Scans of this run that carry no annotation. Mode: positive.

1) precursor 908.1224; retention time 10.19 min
low at m/z 241.1071 / 327.2221 / 337.1037 / 467.9214 / 498.9149 / 503.3075 / 627.3950 / 687.8398 / 763.8342 / 765.5072 / 810.9178 / 855.5860 / 856.1271 / 865.5955 / 882.5435 / 885.1292 / 903.6298 / 904.7717.
mid at m/z 442.2774 / 856.0802 / 885.6179 / 904.1339 / 904.6183 / 904.9468 / 905.1351 / 906.1290.
high at m/z 905.6412.
top at m/z 908.1198.

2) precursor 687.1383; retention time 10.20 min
low at m/z 81.0313 / 87.0439 / 99.0794 / 117.0900 / 157.1212 / 175.1324 / 186.1258 / 215.1441 / 233.1745 / 267.1759 / 273.1859 / 305.8712 / 306.2066 / 325.2189 / 389.2484 / 409.2685 / 438.2894 / 447.2930 / 467.3093 / 505.3368 / 621.4172 / 679.4653 / 684.4731 / 684.8118.
mid at m/z 685.1520 / 685.4408 / 685.4876.
top at m/z 687.1378.

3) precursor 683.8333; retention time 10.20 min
high at m/z 87.0437 / 99.0783 / 117.0899 / 157.1072 / 175.1335 / 186.1222 / 244.1690 / 286.8602 / 313.1968 / 337.1037 / 365.1371 / 409.2622 / 496.3292 / 496.8351 / 525.3478 / 554.3808.
top at m/z 267.1762 / 305.8720 / 325.2199 / 366.1402 / 389.2513 / 438.2910 / 447.2983 / 467.3058 / 505.3372 / 563.3793 / 621.4227 / 679.4655.

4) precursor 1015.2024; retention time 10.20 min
mid at m/z 101.0952 / 175.1334 / 387.2318 / 389.2598 / 447.2882 / 561.3723 / 619.3960 / 738.5112 / 795.5414 / 854.5942 / 969.6623 / 970.6726 / 994.6819 / 995.6639 / 1012.7913 / 1013.2391.
high at m/z 87.0446 / 117.0938 / 505.3347 / 563.3752 / 621.4196 / 679.4623 / 737.5010 / 796.5487 / 853.5865 / 911.6260 / 995.1838.
top at m/z 1015.2094.

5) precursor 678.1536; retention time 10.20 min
low at m/z 101.0946 / 186.1225 / 215.1493 / 233.1715 / 387.2399 / 409.2684 / 467.8115 / 496.3361 / 496.8321 / 675.4504 / 675.9483.
mid at m/z 81.0314 / 99.0806 / 117.0896 / 175.1317 / 247.8288 / 267.1788 / 305.8709 / 338.1088 / 366.1392 / 389.2514 / 438.2901 / 447.2938 / 467.3105 / 563.3771 / 621.4282.
high at m/z 337.1043.
top at m/z 365.1360.

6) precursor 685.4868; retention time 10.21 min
high at m/z 99.0800 / 101.0962 / 157.1207 / 175.1343 / 186.1228 / 215.1461 / 233.1757 / 247.8325 / 267.1760 / 273.1873 / 286.8563 / 305.8715 / 325.2171 / 344.8993 / 380.2487 / 383.2638 / 409.2663 / 438.2877 / 447.2947 / 467.3061 / 496.3310 / 496.8343 / 563.3798.
top at m/z 117.0908 / 505.3342 / 621.4215 / 679.4641 / 685.4834.

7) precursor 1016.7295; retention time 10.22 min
mid at m/z 81.0710 / 117.0902 / 175.1312 / 203.1262 / 371.2428 / 447.2958 / 505.3304 / 563.3765 / 621.4182 / 679.4574 / 680.4570 / 737.5064 / 795.5468 / 853.5862 / 854.5901 / 911.6184 / 969.6733 / 972.1930 / 994.6783 / 995.1801 / 995.6914 / 1013.2220 / 1013.7517 / 1014.2532 / 1014.7528.
high at m/z 87.0447 / 1015.2089.
top at m/z 1016.7311.

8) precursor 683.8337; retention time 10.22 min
high at m/z 81.0310 / 87.0436 / 175.1325 / 186.1211 / 215.1458 / 233.1763 / 247.8303 / 305.8711 / 325.2211 / 365.1365 / 380.2439 / 390.2587 / 448.2988.
top at m/z 99.0810 / 117.0904 / 267.1794 / 366.1384 / 389.2495 / 409.2660 / 438.2885 / 447.2946 / 467.3097 / 505.3382 / 525.3563 / 563.3714 / 621.4201 / 679.4633 / 680.4719.

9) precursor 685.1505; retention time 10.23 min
high at m/z 87.0438 / 157.1201 / 175.1324 / 215.1469 / 244.1637 / 247.8303 / 267.1776 / 305.8715 / 313.1959 / 325.2195 / 331.2165 / 380.2495 / 389.2514 / 409.2696 / 438.2900 / 467.3120 / 496.3342 / 505.3356 / 525.3529 / 563.3789 / 679.8099 / 680.4756.
top at m/z 99.0797 / 117.0902 / 447.2921 / 621.4155 / 679.4623 / 685.1510.

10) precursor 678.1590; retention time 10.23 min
mid at m/z 117.0913 / 175.1337 / 186.1231 / 247.8283 / 267.1766 / 327.0776 / 338.1114 / 380.2491 / 383.1411 / 389.2485 / 409.2708 / 439.2052 / 495.2664 / 496.2669 / 496.3282 / 505.3365 / 525.3503 / 551.3277 / 552.3279 / 554.3687 / 563.3768 / 607.3903 / 608.3978 / 664.4600.
high at m/z 337.1036 / 366.1407 / 663.4507.
top at m/z 365.1358.

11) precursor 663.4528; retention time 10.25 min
low at m/z 137.1053 / 157.1049 / 175.1343 / 186.1199 / 307.1066 / 365.1373 / 495.1838 / 497.2671 / 660.4641 / 661.4846.
mid at m/z 101.0950 / 251.0453 / 384.1474 / 440.2043 / 441.2078 / 447.3065 / 496.2699 / 552.3312 / 608.4055 / 609.3940 / 660.6750.
high at m/z 327.0780 / 383.1394 / 439.2027 / 551.3314 / 607.3901.
top at m/z 495.2672 / 663.4565.

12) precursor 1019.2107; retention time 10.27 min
low at m/z 87.0425 / 157.1206 / 175.1323 / 389.2500 / 447.2936 / 505.3307 / 563.3824 / 621.4214 / 679.4628 / 680.4648 / 737.5049 / 738.5059 / 795.5433 / 796.5436 / 853.5863 / 854.5950 / 911.6256 / 912.6392 / 969.6718 / 995.1701 / 1015.2108 / 1015.7057 / 1016.1417.
mid at m/z 1016.2294 / 1016.7369 / 1017.2322 / 1017.6843.
top at m/z 1019.2115.

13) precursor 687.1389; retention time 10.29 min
low at m/z 99.0800 / 117.0906 / 186.1250 / 215.1474 / 244.1660 / 247.8310 / 267.1772 / 273.1864 / 305.8713 / 313.1996 / 325.2194 / 380.2461 / 389.2559 / 438.2899 / 447.2930 / 467.3102 / 496.3302 / 505.3358 / 563.3795 / 621.4186 / 679.4673.
mid at m/z 685.1533.
high at m/z 685.4370.
top at m/z 687.1393.

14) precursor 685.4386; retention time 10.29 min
low at m/z 87.0437 / 99.0805 / 101.0954 / 157.1231 / 175.1324 / 186.1256 / 244.1662 / 247.8310 / 267.1780 / 305.8719 / 325.2185 / 344.9036 / 389.2526 / 409.2668 / 438.2893 / 467.3109 / 467.8180 / 505.3376 / 506.3399 / 525.3552 / 554.3721 / 680.4683.
mid at m/z 117.0908 / 447.2938 / 563.3776 / 621.4191 / 679.4639.
top at m/z 685.4376.

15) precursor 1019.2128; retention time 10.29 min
low at m/z 87.0443 / 99.0799 / 117.0898 / 175.1349 / 233.1775 / 389.2559 / 447.2915 / 505.3335 / 563.3811 / 621.4182 / 622.4214 / 679.4608 / 680.4612 / 737.5029 / 795.5416 / 796.5549 / 853.5892 / 911.6343 / 912.6352 / 969.6669 / 994.6897 / 1015.2202 / 1015.7125.
mid at m/z 1016.2295 / 1016.7344 / 1017.2351 / 1017.6883.
top at m/z 1019.2125.

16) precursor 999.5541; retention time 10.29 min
low at m/z 339.1136 / 341.2301 / 687.1397 / 687.4515.
mid at m/z 338.1085 / 685.4365 / 686.4393.
top at m/z 337.1047.

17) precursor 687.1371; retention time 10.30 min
low at m/z 99.0806 / 117.0902 / 157.1215 / 175.1327 / 186.1241 / 215.1448 / 233.1748 / 244.1654 / 247.8306 / 267.1792 / 273.1884 / 305.8740 / 306.2081 / 389.2533 / 409.2690 / 438.2916 / 447.2946 / 467.3090 / 496.3312 / 505.3331 / 563.3771 / 621.4191 / 679.4682 / 679.8112 / 680.4626 / 685.1511.
high at m/z 685.4360.
top at m/z 687.1387.

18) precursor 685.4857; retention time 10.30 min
high at m/z 99.0803 / 157.1231 / 175.1321 / 186.1238 / 244.1657 / 247.8283 / 248.1659 / 267.1738 / 286.8612 / 305.8734 / 325.2210 / 389.2512 / 409.2648 / 438.2903 / 438.7908 / 447.2985 / 467.3072 / 467.8072 / 496.3327 / 525.3541 / 554.3737 / 679.8091 / 680.4582.
top at m/z 117.0910 / 505.3364 / 563.3730 / 621.4158 / 679.4643.

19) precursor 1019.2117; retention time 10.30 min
low at m/z 87.0444 / 99.0801 / 117.0923 / 447.2905 / 505.3305 / 563.3795 / 621.4215 / 679.4657 / 680.4626 / 737.5009 / 738.5126 / 795.5435 / 796.5470 / 853.5914 / 911.6200 / 912.6479 / 969.6740 / 970.6771 / 994.6796 / 1015.2089 / 1015.7088 / 1015.7538 / 1017.3901.
mid at m/z 1016.2316 / 1016.7330 / 1017.2382 / 1017.6816.
top at m/z 1019.2105.

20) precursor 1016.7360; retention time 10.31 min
mid at m/z 87.0447 / 99.0803 / 117.0891 / 175.1342 / 233.1725 / 371.2445 / 389.2527 / 447.2884 / 505.3366 / 563.3774 / 564.3761 / 621.4155 / 680.4705 / 796.5474 / 854.5789 / 911.6309 / 969.6765 / 970.6765 / 995.1902 / 1013.7423 / 1014.2615 / 1014.7590 / 1015.2135.
high at m/z 679.4609 / 737.5009 / 795.5459 / 853.5911.
top at m/z 1016.7346.

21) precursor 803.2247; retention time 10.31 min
low at m/z 87.0450 / 115.0733 / 117.0904 / 157.1031 / 215.1411 / 233.1738 / 302.2099 / 389.2546 / 438.2834 / 447.2938 / 467.3041 / 525.8488 / 583.3928 / 661.4602 / 687.1409 / 795.9008 / 800.5278 / 800.5657 / 800.8056 / 801.0546.
mid at m/z 679.4598 / 795.5464 / 799.5858 / 800.8831 / 801.2343 / 801.5685.
top at m/z 803.2213.

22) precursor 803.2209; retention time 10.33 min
low at m/z 81.0310 / 99.0784 / 117.0917 / 186.1176 / 215.1443 / 325.2321 / 344.9040 / 363.9117 / 447.2846 / 467.3052 / 525.3597 / 545.3657 / 555.3734 / 583.8948 / 612.4095 / 612.9291 / 687.1323 / 737.5145 / 796.5399 / 801.0512 / 801.4256.
mid at m/z 795.5444 / 799.5582 / 800.5562 / 800.8967 / 801.2320.
high at m/z 801.5698.
top at m/z 803.2177.

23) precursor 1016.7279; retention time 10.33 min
mid at m/z 87.0436 / 99.0827 / 157.1044 / 313.1954 / 371.2412 / 389.2508 / 447.2920 / 505.3341 / 564.3838 / 621.4200 / 622.4176 / 680.4637 / 738.4966 / 796.5478 / 853.5739 / 854.5915 / 911.6224 / 969.6696 / 995.6888 / 1013.7510 / 1014.2581 / 1014.7363 / 1015.1990.
high at m/z 563.3721 / 679.4609 / 737.5003 / 795.5428.
top at m/z 1016.7298.

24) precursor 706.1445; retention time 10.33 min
low at m/z 99.0815 / 115.0743 / 175.1282 / 296.1896 / 313.2004 / 337.1109 / 363.9151 / 390.2026 / 437.2782 / 496.3228 / 621.3936 / 688.1549 / 702.5713 / 702.9891.
mid at m/z 366.1373 / 389.2484 / 679.4642 / 687.8047 / 703.8219 / 704.1522 / 704.4795 / 704.5062.
high at m/z 686.8040 / 687.1384 / 687.4714 / 706.1550.
top at m/z 365.1353.

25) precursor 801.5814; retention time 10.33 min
high at m/z 99.0761 / 101.0721 / 233.1747 / 273.1875 / 291.2227 / 322.2205 / 441.3017 / 563.3742 / 583.3925 / 583.8923 / 621.4172 / 679.4657 / 795.5349 / 797.5538 / 797.6076 / 798.5482 / 799.2204 / 799.5224 / 800.0323.
top at m/z 157.1092 / 175.1306 / 447.2839 / 467.3056 / 496.3252 / 799.6044 / 799.9167.

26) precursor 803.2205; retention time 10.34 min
low at m/z 87.0446 / 117.0921 / 159.1429 / 175.1254 / 186.1246 / 244.1611 / 302.2099 / 325.2218 / 389.2541 / 409.2636 / 496.3283 / 505.3322 / 525.3500 / 554.3712 / 612.4268 / 737.5036 / 756.5189 / 795.5335 / 796.8934 / 799.5604 / 799.6252 / 799.8987 / 800.5458.
mid at m/z 99.0795 / 800.8834 / 801.2378 / 801.5726.
top at m/z 803.2219.

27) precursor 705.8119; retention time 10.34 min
low at m/z 87.0431 / 99.0787 / 117.0895 / 157.1044 / 226.9512 / 267.1742 / 315.2109 / 365.0543 / 387.2317 / 496.8256 / 616.2438 / 621.4167 / 665.3725 / 688.1409 / 702.5096.
mid at m/z 247.8280 / 366.1387 / 687.4635 / 687.8146 / 703.8193 / 704.1485.
high at m/z 686.7994 / 687.1349 / 705.8098.
top at m/z 365.1353.

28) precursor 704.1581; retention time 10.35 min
mid at m/z 87.0419 / 115.0753 / 117.0929 / 175.1330 / 185.1170 / 215.1417 / 247.8241 / 273.1856 / 366.1324 / 367.1479 / 371.2407 / 408.2725 / 417.2611 / 467.3091 / 563.3794 / 686.7973 / 687.1393 / 687.4703 / 700.4432 / 701.4547 / 701.5288 / 701.7740 / 701.8038 / 702.1299 / 702.5237 / 702.6139 / 704.1628.
top at m/z 365.1363.

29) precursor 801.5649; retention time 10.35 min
mid at m/z 87.0437 / 99.0789 / 101.0715 / 235.1661 / 341.1943 / 371.2419 / 380.2448 / 438.2888 / 447.2955 / 467.3070 / 496.8407 / 525.8532 / 603.4214 / 612.4156 / 622.4194 / 687.1329 / 797.7662 / 798.2786 / 799.8838.
high at m/z 117.0926 / 157.1232 / 389.2522 / 679.4680 / 795.5402 / 799.5427 / 799.5833 / 799.6306.
top at m/z 801.5726.

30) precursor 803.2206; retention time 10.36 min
low at m/z 87.0430 / 99.0807 / 101.0944 / 175.1327 / 229.1434 / 233.1737 / 364.2503 / 383.2641 / 428.2918 / 438.2843 / 447.2910 / 496.3320 / 496.8326 / 525.8517 / 612.4224 / 679.4655 / 737.5070 / 795.5493 / 796.5524 / 799.5655 / 799.6332 / 800.5618 / 801.1525.
mid at m/z 117.0903 / 800.8909 / 801.2314 / 801.5732.
top at m/z 803.2241.

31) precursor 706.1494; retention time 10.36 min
low at m/z 99.0802 / 325.1694 / 445.2746 / 466.3061 / 487.3243 / 505.3336 / 621.4044 / 688.1384 / 702.5311 / 703.8364.
mid at m/z 81.0328 / 87.0443 / 267.1787 / 366.1387 / 687.1408 / 687.4725 / 687.8127 / 704.1718 / 704.4944.
high at m/z 686.8097.
top at m/z 365.1347 / 706.1497.

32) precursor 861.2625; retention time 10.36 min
low at m/z 157.1230 / 365.1319 / 525.3483 / 525.8387 / 554.2984 / 554.8738 / 563.3819 / 686.8049 / 737.5012 / 803.9017.
mid at m/z 175.1299 / 337.1053 / 496.3313 / 505.3419 / 554.3729 / 802.8964 / 803.2215 / 803.5446 / 853.5897 / 857.9252 / 858.2944 / 858.5806 / 859.2581 / 859.6143 / 859.6981.
high at m/z 857.6769 / 858.6749.
top at m/z 861.2623.

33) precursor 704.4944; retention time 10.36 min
low at m/z 81.0311 / 99.0789 / 117.0945 / 175.1357 / 331.2243 / 387.2330 / 417.2653 / 619.4001 / 687.4724 / 701.5289.
mid at m/z 87.0444 / 186.1259 / 244.1634 / 366.1398 / 447.2865 / 467.3138 / 677.4450 / 686.8053 / 687.1376 / 701.4702 / 702.5023 / 702.9935 / 704.4968.
top at m/z 365.1370.

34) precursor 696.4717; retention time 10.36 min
mid at m/z 81.0314 / 87.0423 / 115.0766 / 117.0931 / 145.0870 / 157.1271 / 229.1418 / 235.1604 / 257.1583 / 258.1596 / 277.1830 / 337.1032 / 385.2410 / 448.2968 / 467.3155 / 467.8023 / 559.5131 / 563.3821 / 692.4703 / 692.7888 / 693.4363 / 693.4858 / 694.0124 / 694.4651 / 694.8168.
high at m/z 694.5645.
top at m/z 693.5712 / 696.4713.

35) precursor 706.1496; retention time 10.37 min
low at m/z 87.0441 / 99.0818 / 101.0985 / 117.0875 / 214.1355 / 247.1586 / 367.1424 / 387.2345 / 409.2765 / 467.8100 / 495.3242 / 619.4008 / 621.4175 / 679.4575 / 680.4689 / 688.1440.
mid at m/z 233.1737 / 366.1416 / 467.3087 / 687.1387 / 687.4750 / 687.8147 / 703.8235 / 704.1576 / 704.4862.
high at m/z 686.8050.
top at m/z 365.1375 / 706.1511.

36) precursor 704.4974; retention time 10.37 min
low at m/z 337.1077 / 350.7163 / 417.2609.
mid at m/z 87.0433 / 117.0891 / 186.1211 / 244.1748 / 297.2056 / 325.2167 / 366.1361 / 379.2336 / 387.2405 / 429.9633 / 437.7890 / 505.3325 / 561.3643 / 619.3998 / 679.4600 / 686.8066 / 687.1377 / 687.4782 / 701.3966 / 702.4904.
top at m/z 365.1355.

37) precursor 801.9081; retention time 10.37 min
mid at m/z 115.0747 / 157.1188 / 331.2099 / 409.7758 / 438.2915 / 447.3076 / 505.3281 / 583.3913 / 612.4203 / 641.9255 / 699.4754 / 719.5038 / 737.5056 / 800.0373 / 800.2585.
high at m/z 99.0802 / 496.3359 / 525.3566 / 679.4604 / 795.5255 / 798.8653 / 799.5740.
top at m/z 801.9053.

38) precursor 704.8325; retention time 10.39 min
low at m/z 81.0312 / 99.0791 / 101.0952 / 215.1525 / 273.1884 / 438.2806 / 698.1490 / 698.4811 / 701.9976.
mid at m/z 87.0452 / 117.0910 / 157.1207 / 175.1344 / 233.1733 / 286.8560 / 305.8704 / 306.2077 / 366.1377 / 387.2328 / 447.2931 / 679.4650 / 686.8069 / 687.1437 / 687.4739 / 702.5107 / 704.8254.
top at m/z 365.1362.

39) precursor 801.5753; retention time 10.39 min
mid at m/z 81.0323 / 117.0912 / 186.1292 / 363.9133 / 438.7946 / 447.2921 / 448.2898 / 505.3265 / 554.3784 / 563.3762 / 612.9180 / 619.4011 / 799.9180.
high at m/z 87.0429 / 101.0965 / 409.7754 / 438.2886 / 525.3506 / 525.8568 / 737.5076 / 795.5688 / 798.8596 / 799.2097 / 799.5586.
top at m/z 801.5724.

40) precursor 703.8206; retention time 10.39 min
mid at m/z 81.0292 / 87.0444 / 117.0918 / 157.1225 / 215.1471 / 229.1406 / 233.1736 / 267.1801 / 273.1858 / 364.2442 / 366.1155 / 366.1432 / 389.2467 / 429.2906 / 447.2964 / 467.3140 / 467.8137 / 561.3663 / 563.3752 / 622.4190 / 687.1398 / 699.9724 / 701.4993.
top at m/z 365.1374.

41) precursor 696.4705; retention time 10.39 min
mid at m/z 87.0420 / 99.0792 / 157.1263 / 285.8377 / 305.8759 / 350.7285 / 351.2215 / 437.2867 / 437.7836 / 447.2792 / 495.8179 / 505.3349 / 525.3458 / 531.7891 / 651.6970 / 679.4738 / 693.1285 / 693.4642 / 693.5168 / 694.4930 / 694.8103.
high at m/z 81.0311 / 692.8022 / 693.5637 / 694.5741.
top at m/z 696.4747.

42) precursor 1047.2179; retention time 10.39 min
low at m/z 117.0903 / 157.1263 / 200.1176 / 337.1217 / 371.2367 / 457.2734 / 505.3343 / 563.3761 / 738.5419 / 795.5583 / 796.5415 / 802.8848 / 853.6130 / 854.5990 / 946.0145 / 994.6763 / 1024.2134 / 1024.6079 / 1025.9053 / 1045.0724.
mid at m/z 87.0431 / 1018.7172 / 1019.2142 / 1023.6996 / 1044.2183 / 1044.7292 / 1045.2279.
top at m/z 1047.2113.

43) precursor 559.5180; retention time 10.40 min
low at m/z 87.0453 / 140.9790 / 149.0053 / 169.1301 / 200.9390 / 203.1238 / 226.9476 / 240.9728 / 243.9071 / 283.2642 / 309.2986 / 337.1103 / 354.9230 / 358.0623 / 379.1157 / 395.0183 / 416.7661 / 457.2662 / 515.3271 / 516.3052 / 517.0084 / 536.3496 / 552.9205 / 556.3810 / 557.3717 / 557.4382 / 557.5345.
top at m/z 559.5187.

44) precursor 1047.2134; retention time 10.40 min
low at m/z 101.0969 / 204.1346 / 337.1077 / 387.2709 / 503.3303 / 533.3314 / 621.4280 / 622.4225 / 679.4546 / 793.5454 / 861.2637 / 861.6227 / 1018.9443 / 1019.1983 / 1019.6953 / 1024.2042 / 1043.7927 / 1044.1377 / 1044.9122 / 1044.9890 / 1045.1080.
mid at m/z 87.0446 / 737.4957 / 1018.7117 / 1044.2451 / 1044.7445 / 1045.2397.
top at m/z 1047.2131.

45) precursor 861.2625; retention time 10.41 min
low at m/z 117.0936 / 313.1955 / 389.2556 / 445.2819 / 563.3756 / 613.4220 / 641.4363 / 737.5000 / 857.9118 / 859.1554.
mid at m/z 87.0444 / 99.0805 / 175.1304 / 409.2779 / 437.2808 / 496.3397 / 612.4192 / 670.4461 / 795.5429 / 802.8882 / 803.2269 / 803.5564 / 858.2394 / 859.2782 / 859.6117.
high at m/z 857.6667 / 858.6740.
top at m/z 861.2665.

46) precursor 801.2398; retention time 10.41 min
mid at m/z 175.1319 / 337.1064 / 496.8315 / 554.8740 / 706.1555 / 798.5411 / 798.6241 / 798.8804.
high at m/z 305.8765 / 313.2016 / 325.2180 / 438.7983 / 447.2949 / 467.3206 / 505.3279 / 525.3478 / 554.3636 / 621.4220 / 686.8176 / 737.4993 / 795.5547 / 797.5415 / 797.6285 / 799.5475 / 799.5864.
top at m/z 799.2165 / 801.2314.

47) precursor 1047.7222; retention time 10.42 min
low at m/z 313.1920 / 329.1898 / 337.1061 / 505.3319 / 621.4196 / 649.4229 / 677.4470 / 795.5438 / 853.5676 / 854.5904 / 911.6193 / 912.6316 / 1011.4168 / 1018.6833 / 1019.6912 / 1023.7130 / 1024.1932 / 1024.6721 / 1044.6147 / 1045.5266.
mid at m/z 87.0445 / 1019.2206 / 1044.2256 / 1044.7371 / 1045.2222 / 1045.2637 / 1045.7544.
top at m/z 1047.7258.

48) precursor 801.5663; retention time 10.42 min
mid at m/z 233.1712 / 389.2553 / 467.3078 / 496.3339 / 525.3419 / 554.3666 / 563.3702 / 603.4048 / 612.9211 / 641.4272 / 795.5448 / 796.5552 / 797.5289 / 798.9037 / 799.0655.
high at m/z 101.0945 / 117.0920 / 175.1350 / 380.2462 / 495.3282 / 737.5139 / 799.2162 / 799.5468 / 799.6310.
top at m/z 801.5752.

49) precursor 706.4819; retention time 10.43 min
low at m/z 81.0309 / 87.0434 / 99.0812 / 117.0892 / 215.1456 / 233.1758 / 247.8322 / 267.1743 / 273.1872 / 325.2161 / 344.9003 / 389.2460 / 409.2582 / 438.2927 / 466.8041 / 467.3115 / 563.3713 / 621.4188 / 679.4608 / 686.8015 / 698.8263.
mid at m/z 366.1405 / 703.8207 / 704.1499 / 704.4884 / 704.8367.
high at m/z 365.1348.
top at m/z 706.4835.

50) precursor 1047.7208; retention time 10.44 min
low at m/z 87.0452 / 173.1132 / 203.1314 / 360.1201 / 387.2361 / 505.3317 / 559.5080 / 563.3748 / 564.3907 / 621.4049 / 679.4498 / 680.4709 / 737.4935 / 739.5046 / 795.5515 / 803.1949 / 911.6293 / 1018.6806 / 1024.1777 / 1024.7042 / 1043.2839 / 1045.4091.
mid at m/z 1023.7005 / 1044.2190 / 1044.7393 / 1045.2340 / 1045.7390.
top at m/z 1047.7214.

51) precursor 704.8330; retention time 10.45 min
mid at m/z 81.0314 / 87.0447 / 99.0794 / 115.0777 / 175.1326 / 186.1257 / 233.1742 / 267.1778 / 291.2228 / 305.8713 / 325.2136 / 389.2484 / 409.2732 / 438.7932 / 447.2934 / 467.8119 / 505.3360 / 525.3408 / 545.3702 / 563.3790 / 603.4000 / 621.4218 / 679.4610 / 699.1588.
high at m/z 117.0919 / 366.1383 / 704.8321.
top at m/z 365.1382.

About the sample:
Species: Homo sapiens
Mass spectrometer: maXis
Study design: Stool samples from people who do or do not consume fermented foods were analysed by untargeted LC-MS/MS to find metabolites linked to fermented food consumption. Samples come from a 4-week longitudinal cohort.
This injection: material: feces
Data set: Danone fermentation study
MassIVE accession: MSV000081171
